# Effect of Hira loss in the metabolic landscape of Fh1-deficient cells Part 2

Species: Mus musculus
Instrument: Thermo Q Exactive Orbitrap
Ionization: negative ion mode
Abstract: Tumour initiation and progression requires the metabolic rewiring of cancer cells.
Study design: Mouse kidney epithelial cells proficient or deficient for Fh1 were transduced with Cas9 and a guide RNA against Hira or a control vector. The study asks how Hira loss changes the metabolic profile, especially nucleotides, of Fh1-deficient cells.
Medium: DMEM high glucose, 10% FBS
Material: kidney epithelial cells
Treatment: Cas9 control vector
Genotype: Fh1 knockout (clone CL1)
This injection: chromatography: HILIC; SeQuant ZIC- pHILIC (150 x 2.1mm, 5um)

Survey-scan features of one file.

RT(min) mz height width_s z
8.90 95.025 9.0e4 26 -
8.90 128.072 8.8e4 20 -
8.92 456.132 1.1e5 12 -
8.97 87.009 8.7e5 7 -
8.97 275.054 6.6e5 30 -
8.97 232.094 4.6e5 26 -
8.97 186.088 2.8e5 16 -
8.97 210.081 1.2e5 44 -
8.97 215.014 9.4e4 25 -
8.99 116.929 3.4e5 20 -
8.99 134.865 1.7e5 16 -
8.99 427.127 1.3e5 19 -
8.99 178.072 1.1e5 11 -
8.99 217.018 1.1e5 9 -
8.99 355.098 8.0e4 11 -
9.01 143.035 8.5e5 11 -
9.01 215.056 1.5e5 15 -
9.01 473.240 1.3e5 16 -
9.01 215.063 1.1e5 12 -
9.01 124.040 8.2e4 43 -
9.03 254.078 1.2e5 10 -
9.03 74.025 1.1e5 40 -
9.05 87.009 9.1e5 9 -
9.05 131.035 7.1e5 50 -
9.05 199.098 9.4e4 39 -
9.05 223.109 8.1e4 11 -
9.07 273.121 7.4e5 15 -
9.07 300.112 2.3e5 20 -
9.07 381.102 2.1e5 14 -
9.07 141.017 1.9e5 24 -
9.07 95.976 1.8e5 12 -
9.07 153.017 1.3e5 20 -
9.07 592.191 1.2e5 16 -
9.07 321.081 1.1e5 14 -
9.07 188.068 1.1e5 16 -
9.07 136.040 9.0e4 7 -
9.07 260.058 8.8e4 16 -
9.07 134.866 8.5e4 7 -
9.07 214.947 8.0e4 10 -
9.09 390.145 1.1e6 25 1
9.09 393.134 2.3e5 10 -
9.09 330.123 1.7e5 26 -
9.09 283.030 1.6e5 19 -
9.09 226.109 1.6e5 59 -
9.09 181.060 1.4e5 7 -
9.09 170.102 1.4e5 39 -
9.09 201.038 1.2e5 17 -
9.09 270.102 1.2e5 26 -
9.09 234.042 1.1e5 12 -
9.09 185.118 1.1e5 11 -
9.09 261.059 9.7e4 16 -
9.09 215.069 9.5e4 6 -
9.09 161.057 8.2e4 9 -
9.09 623.214 8.2e4 20 -
9.09 99.020 8.2e4 14 -
9.11 326.146 2.2e5 10 -
9.11 383.115 2.0e5 14 -
9.11 601.232 1.6e5 27 -
9.11 463.094 1.6e5 17 -
9.11 299.099 1.5e5 37 -
9.11 371.131 1.2e5 6 -
9.11 104.035 8.3e4 17 -
9.13 217.036 5.7e5 39 -
9.13 167.058 4.3e5 64 -
9.13 293.011 3.0e5 30 -
9.13 127.040 1.1e5 14 -
9.13 274.124 1.1e5 7 -
9.13 295.007 1.1e5 22 -
9.13 372.134 1.1e5 6 -
9.13 103.015 1.1e5 9 -
9.13 93.018 1.1e5 7 -
9.13 256.086 9.0e4 30 -
9.15 221.118 7.2e5 557 -
9.15 103.999 5.5e5 160 -
9.15 217.038 5.1e5 42 -
9.15 75.009 3.2e5 29 -
9.15 219.034 2.6e5 39 -
9.15 215.047 1.5e5 24 -
9.15 146.082 1.2e5 10 -
9.15 135.971 1.1e5 37 -
9.15 94.030 1.0e5 9 -
9.15 172.993 8.7e4 27 -
9.17 87.009 8.5e5 5 -
9.17 186.038 1.0e5 4 -
9.17 141.075 9.2e4 6 -
9.19 85.030 8.2e5 11 -
9.19 74.025 4.0e5 5 -
9.19 215.025 3.3e5 41 -
9.19 146.025 2.2e5 44 -
9.19 207.103 2.0e5 57 -
9.19 113.061 1.7e5 46 -
9.22 211.084 1.1e6 15 -
9.22 418.192 3.4e5 40 -
9.22 139.007 2.7e5 26 -
9.22 72.993 1.9e5 30 -
9.22 217.019 1.5e5 14 -
9.22 243.055 1.3e5 26 -
9.22 222.122 1.3e5 14 -
9.22 358.136 1.3e5 7 -
9.22 418.172 9.9e4 14 -
9.22 690.167 9.7e4 15 -
9.22 146.013 8.4e4 52 -
9.24 118.047 5.3e5 6 -
9.24 127.076 2.4e5 107 -
9.24 233.044 1.9e5 25 -
9.24 265.148 1.7e5 32 -
9.24 387.098 1.6e5 11 -
9.24 120.046 1.6e5 10 -
9.24 281.074 1.6e5 7 -
9.24 240.144 1.0e5 20 -
9.24 238.010 9.2e4 12 -
9.26 102.064 5.6e5 55 -
9.26 176.010 3.7e5 14 -
9.26 118.045 3.1e5 15 -
9.26 118.015 1.9e5 17 -
9.26 298.060 1.6e5 17 -
9.26 178.007 1.6e5 6 -
9.26 510.103 1.5e5 22 -
9.26 261.067 1.3e5 7 -
9.26 74.024 1.0e5 9 -
9.26 316.126 1.0e5 11 -
9.26 299.015 9.7e4 24 -
9.26 159.030 8.8e4 9 -
9.28 73.030 1.0e6 20 -
9.28 74.025 6.7e5 14 -
9.28 215.043 4.2e5 40 -
9.28 382.104 4.0e5 17 -
9.28 470.179 3.7e5 11 -
9.28 75.009 3.2e5 9 -
9.28 172.142 3.1e5 107 -
9.28 74.531 2.5e5 9 -
9.28 141.092 2.3e5 110 -
9.28 320.096 1.8e5 20 -
9.28 272.087 1.7e5 6 -
9.28 239.077 1.6e5 31 -
9.28 201.077 1.6e5 44 -
9.28 115.921 1.6e5 9 -
9.28 215.066 1.6e5 34 -
9.28 681.268 1.1e5 10 -
9.30 306.100 1.1e6 14 1
9.30 87.009 1.0e6 9 -
9.30 72.009 7.4e5 15 -
9.30 200.054 6.1e5 21 -
9.30 116.080 3.6e5 240 -
9.30 177.041 3.1e5 12 -
9.30 305.104 2.9e5 14 -
9.30 400.132 2.8e5 9 -
9.30 297.047 2.5e5 216 -
9.30 306.049 1.7e5 40 -
9.30 177.092 1.4e5 51 -
9.30 212.087 1.3e5 12 -
9.30 611.220 1.2e5 6 -
9.30 100.004 1.1e5 10 -
9.30 340.071 1.1e5 9 -
9.30 275.066 1.1e5 11 -
9.32 280.104 1.0e6 19 -
9.32 375.115 3.5e5 14 -
9.32 300.130 2.9e5 14 -
9.32 160.062 1.9e5 15 -
9.32 259.105 1.6e5 17 -
9.32 215.049 1.4e5 35 -
9.32 205.160 1.3e5 60 -
9.32 385.117 1.3e5 24 -
9.32 549.174 1.2e5 14 -
9.32 378.137 1.1e5 9 -
9.34 118.047 6.7e5 9 -
9.34 298.128 5.4e5 15 -
9.34 158.127 4.0e5 218 -
9.34 307.095 3.8e5 19 -
9.34 328.125 3.0e5 9 -
9.34 219.103 2.6e5 73 -
9.34 242.104 2.2e5 72 -
9.34 310.130 2.2e5 42 -
9.34 368.156 2.1e5 25 -
9.34 298.087 1.7e5 5 -
9.34 223.134 1.3e5 6 -
9.34 342.134 1.2e5 11 -
9.34 486.165 1.1e5 15 -
9.34 243.088 1.1e5 17 -
9.34 133.014 9.9e4 15 -
9.36 118.038 2.4e5 17 -
9.36 244.119 2.2e5 78 -
9.36 78.919 2.0e5 46 -
9.36 540.228 1.9e5 15 -
9.36 531.184 1.9e5 19 -
9.36 125.024 1.8e5 24 -
9.36 119.071 1.7e5 15 -
9.36 170.082 1.3e5 12 -
9.36 118.066 1.2e5 12 -
9.36 247.040 1.0e5 5 -
9.36 215.016 1.0e5 9 -
9.36 148.044 9.7e4 109 -
9.36 307.167 9.5e4 14 -
9.38 102.056 5.6e5 70 -
9.38 212.054 3.4e5 21 -
9.38 75.009 3.2e5 5 -
9.38 162.049 1.5e5 20 -
9.38 144.038 1.3e5 7 -
9.38 376.092 9.5e4 12 -
9.40 260.980 8.3e5 48 1
